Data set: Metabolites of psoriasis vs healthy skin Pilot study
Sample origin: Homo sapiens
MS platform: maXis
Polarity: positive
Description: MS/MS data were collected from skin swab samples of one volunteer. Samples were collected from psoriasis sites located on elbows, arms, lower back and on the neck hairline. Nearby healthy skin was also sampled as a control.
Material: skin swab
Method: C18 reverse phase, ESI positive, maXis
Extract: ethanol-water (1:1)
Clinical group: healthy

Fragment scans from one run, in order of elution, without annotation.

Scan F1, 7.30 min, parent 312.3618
95.095,21
143.089,23
183.214,22
192.144,29
213.158,21
234.805,22
296.212,24
307.324,29
310.340,21
312.364,999

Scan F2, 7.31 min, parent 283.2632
115.050,324
121.103,351
153.133,258
171.139,249
191.150,249
207.212,258
219.211,449
225.107,293
237.225,484
283.267,999

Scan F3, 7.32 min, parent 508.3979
123.117,596
127.077,999
127.120,550
135.116,782
143.109,883
165.095,681
189.170,728
193.162,550
215.182,844
227.155,775

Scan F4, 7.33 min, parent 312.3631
109.097,39
135.118,22
139.122,25
149.139,23
180.143,33
181.119,31
229.203,22
284.713,23
310.346,24
312.363,999

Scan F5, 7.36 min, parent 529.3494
160.116,315
238.911,315
313.217,463
425.261,332
526.343,582
526.841,400
527.325,591
527.395,319
527.449,468
529.350,999

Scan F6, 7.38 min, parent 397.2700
95.083,266
123.078,262
163.144,271
189.102,284
287.195,275
352.356,346
360.210,266
395.311,324
395.365,280
397.271,999

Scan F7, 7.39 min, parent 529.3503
155.115,473
180.133,370
229.155,381
233.116,427
313.216,519
397.276,525
424.195,485
431.286,364
506.365,427
529.352,999

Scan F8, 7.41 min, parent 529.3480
97.067,474
117.089,504
119.088,367
161.947,382
209.159,525
277.213,464
371.273,357
397.271,392
474.430,357
529.349,999

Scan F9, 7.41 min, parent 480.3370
113.133,639
140.068,801
178.118,747
187.098,666
198.170,765
370.733,702
463.367,801
468.865,756
471.319,999
471.849,720

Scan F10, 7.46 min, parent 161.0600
103.056,92
115.963,83
116.076,64
125.988,120
133.064,342
134.068,122
137.024,96
161.059,999

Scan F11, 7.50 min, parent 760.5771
81.073,144
133.083,323
135.116,152
179.073,142
196.107,130
281.069,126
408.124,134
469.388,128
743.565,158
760.576,999

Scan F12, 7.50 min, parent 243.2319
79.054,235
83.069,147
85.105,225
100.124,210
127.151,194
177.149,194
188.177,147
195.932,197
201.799,229
243.234,999

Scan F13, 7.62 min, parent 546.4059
135.116,144
178.092,169
202.170,151
249.143,162
311.146,183
313.213,162
330.200,144
449.386,400
452.947,158
546.404,999

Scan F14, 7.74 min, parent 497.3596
95.052,58
199.119,50
312.261,53
331.219,63
479.353,92
479.395,56
481.374,72
494.343,51
495.350,99
497.357,999

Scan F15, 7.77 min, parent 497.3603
111.119,90
123.080,92
133.087,128
191.103,95
299.261,84
310.262,100
381.275,112
423.265,85
495.338,133
497.359,999

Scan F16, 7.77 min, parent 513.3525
89.059,144
117.089,168
133.087,218
188.099,181
232.129,144
313.210,140
371.253,297
455.312,177
511.363,432
513.352,999

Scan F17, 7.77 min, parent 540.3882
80.948,730
85.103,999
147.124,763
171.175,634
206.132,655
277.213,612
283.179,698
285.176,666
413.750,752
538.426,644

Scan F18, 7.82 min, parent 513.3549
123.042,207
297.188,284
301.166,248
371.253,385
379.272,349
397.271,259
415.276,289
430.309,199
455.309,237
513.351,999

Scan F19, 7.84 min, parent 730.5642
86.975,341
151.095,274
177.112,293
347.253,262
348.257,246
649.435,274
694.944,373
704.446,270
728.533,254
730.572,999

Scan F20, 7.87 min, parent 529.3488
85.066,219
177.167,247
201.181,234
227.119,237
241.065,240
269.241,262
453.337,425
511.370,228
527.391,347
529.351,999

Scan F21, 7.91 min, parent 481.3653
87.043,41
109.100,33
121.088,33
150.141,29
283.125,35
284.140,50
428.357,51
461.337,29
479.347,143
481.364,999

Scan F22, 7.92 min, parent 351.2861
120.090,214
127.111,214
151.103,185
281.239,260
303.312,196
310.245,185
317.277,246
331.300,218
349.270,221
351.286,999

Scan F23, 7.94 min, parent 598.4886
89.060,541
93.070,496
133.085,999
140.071,668
149.098,458
168.106,490
331.990,471
562.371,649
562.420,617
598.492,999

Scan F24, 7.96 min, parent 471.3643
96.088,44
98.903,40
103.050,46
125.097,42
131.088,56
152.121,45
204.156,41
411.682,48
451.378,52
471.367,999

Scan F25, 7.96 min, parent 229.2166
153.091,816
158.986,816
164.156,999
165.964,619
175.112,830
184.889,704
190.118,661
201.184,802
207.020,633
210.150,746

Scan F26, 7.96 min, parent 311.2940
95.087,783
133.097,675
147.016,837
155.152,715
185.151,675
249.167,742
263.240,702
270.292,999
281.259,729
311.295,958

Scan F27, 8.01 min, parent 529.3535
117.089,164
123.040,227
167.062,212
195.137,221
303.195,177
354.248,238
397.278,166
471.301,177
527.359,290
529.347,999

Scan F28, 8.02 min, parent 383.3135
156.126,97
171.032,103
189.007,106
227.092,101
245.192,97
255.257,107
359.194,167
360.190,169
381.334,173
383.314,999

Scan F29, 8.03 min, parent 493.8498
89.059,999
133.088,658
166.091,603
175.095,572
381.271,502
441.322,607
483.372,748
485.338,487
485.841,593
493.849,507

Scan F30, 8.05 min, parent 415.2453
145.101,513
185.016,522
187.107,522
209.016,540
217.196,612
337.161,828
339.199,513
375.269,873
398.348,594
415.249,999

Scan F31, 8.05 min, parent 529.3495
111.079,561
123.040,999
212.117,613
233.153,683
249.151,613
267.203,666
271.172,701
310.206,578
526.375,841
527.382,605

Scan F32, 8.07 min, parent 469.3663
102.069,520
117.092,514
188.129,598
297.219,668
314.331,542
340.210,542
346.234,528
463.318,999
463.840,520
469.370,619

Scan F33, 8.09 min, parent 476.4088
93.071,628
95.085,587
109.101,688
133.101,668
135.116,628
147.118,999
149.132,716
153.128,580
175.147,655
441.392,587

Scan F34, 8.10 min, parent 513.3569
93.070,455
192.188,425
354.253,461
415.283,891
429.297,754
429.344,443
455.317,999
492.394,413
511.333,473
511.361,676

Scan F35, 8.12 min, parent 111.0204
90.525,252
99.511,999
99.538,43
99.741,153
100.519,263
107.014,150
108.514,704
109.513,236

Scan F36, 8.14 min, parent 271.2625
101.058,375
123.135,276
131.104,276
135.056,302
168.146,375
173.152,414
212.096,289
229.227,276
231.139,250
271.266,999

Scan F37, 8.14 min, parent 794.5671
115.112,133
145.103,137
189.168,143
239.227,129
332.218,124
395.299,129
417.304,135
514.395,131
792.599,139
794.568,999

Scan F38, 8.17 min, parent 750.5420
85.107,112
111.045,117
144.075,118
155.105,125
285.106,110
337.102,139
573.307,112
747.509,172
748.577,121
750.542,999

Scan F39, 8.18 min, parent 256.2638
105.088,97
125.113,65
173.132,127
179.144,96
199.024,77
205.003,97
221.158,64
238.214,85
238.260,69
256.263,999

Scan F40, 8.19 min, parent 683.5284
123.042,707
160.912,752
168.039,999
249.227,775
355.307,730
447.304,685
680.431,696
681.408,730
681.461,977
683.537,865

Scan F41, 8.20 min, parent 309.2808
95.083,773
97.101,562
98.106,539
111.081,515
111.119,523
113.135,546
119.085,671
242.222,570
273.255,827
291.266,999

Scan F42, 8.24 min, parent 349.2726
133.085,242
145.125,351
239.199,309
268.188,412
279.172,357
287.184,272
291.275,418
315.272,242
347.292,224
349.272,999

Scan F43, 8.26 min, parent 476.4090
91.077,457
95.087,633
109.099,842
131.086,503
148.168,470
149.132,999
158.077,620
163.113,548
171.118,503
173.133,581

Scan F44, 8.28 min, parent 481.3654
128.112,42
133.084,60
160.093,47
201.051,43
239.150,50
463.397,221
464.397,84
479.273,46
479.344,116
481.365,999

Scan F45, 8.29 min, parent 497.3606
90.055,178
192.185,141
225.110,171
261.145,207
381.279,220
397.269,186
479.355,161
495.343,176
495.834,147
497.360,999

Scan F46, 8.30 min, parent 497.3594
261.144,286
329.212,149
331.215,162
343.223,139
381.277,260
455.340,127
479.347,127
483.375,139
495.339,267
497.361,999

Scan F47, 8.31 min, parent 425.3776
91.054,620
166.110,577
189.097,577
203.197,586
221.190,577
223.208,525
227.185,689
241.215,784
273.212,525
423.333,999

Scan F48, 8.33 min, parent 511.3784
105.069,488
177.167,559
185.132,511
195.105,553
203.180,999
273.147,470
381.276,470
389.268,416
509.365,553
511.373,678

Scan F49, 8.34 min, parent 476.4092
95.086,547
107.086,745
109.102,999
119.086,557
123.115,561
149.133,720
161.131,542
187.146,626
189.165,507
325.289,492

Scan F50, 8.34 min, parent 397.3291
123.079,30
141.089,29
198.195,35
201.176,31
232.135,31
303.240,28
340.689,30
379.298,30
395.312,30
397.330,999

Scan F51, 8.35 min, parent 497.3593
165.090,119
209.119,143
381.276,187
439.320,143
465.352,133
479.360,216
494.572,221
495.339,385
495.839,434
497.359,999

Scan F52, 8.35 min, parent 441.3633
109.100,414
121.099,475
133.099,590
137.131,537
187.133,374
187.147,295
201.165,348
245.191,308
365.877,343
441.358,999

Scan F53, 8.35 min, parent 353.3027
110.107,157
123.117,118
125.137,120
131.086,122
287.060,132
307.265,215
321.658,139
331.305,172
339.333,130
353.303,999

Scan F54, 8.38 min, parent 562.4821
143.099,217
217.123,212
263.155,194
282.280,184
298.256,209
314.256,182
514.455,214
526.464,189
544.478,651
562.480,999

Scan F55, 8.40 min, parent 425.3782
109.101,493
123.116,441
162.135,487
189.161,545
196.982,441
203.180,460
365.314,603
407.368,513
423.318,720
425.373,999

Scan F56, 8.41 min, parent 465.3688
95.085,508
147.083,333
167.108,302
209.121,359
307.265,456
427.360,425
450.372,355
463.278,539
463.333,403
465.371,999

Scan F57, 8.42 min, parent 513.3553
114.131,123
153.052,146
161.099,128
211.098,156
225.114,141
297.217,613
339.225,143
355.262,144
495.449,200
513.355,999

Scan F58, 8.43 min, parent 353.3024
99.063,337
114.091,331
261.255,305
262.264,383
299.695,350
305.324,324
314.303,331
331.300,402
349.307,350
353.303,999

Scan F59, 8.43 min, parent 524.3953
75.045,933
89.062,433
101.057,415
112.125,433
119.083,680
121.114,439
260.150,445
270.248,463
490.363,457
524.388,999

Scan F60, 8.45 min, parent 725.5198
144.080,816
158.080,514
319.100,507
377.744,646
483.358,580
633.510,529
717.018,794
719.988,522
722.513,661
725.523,999
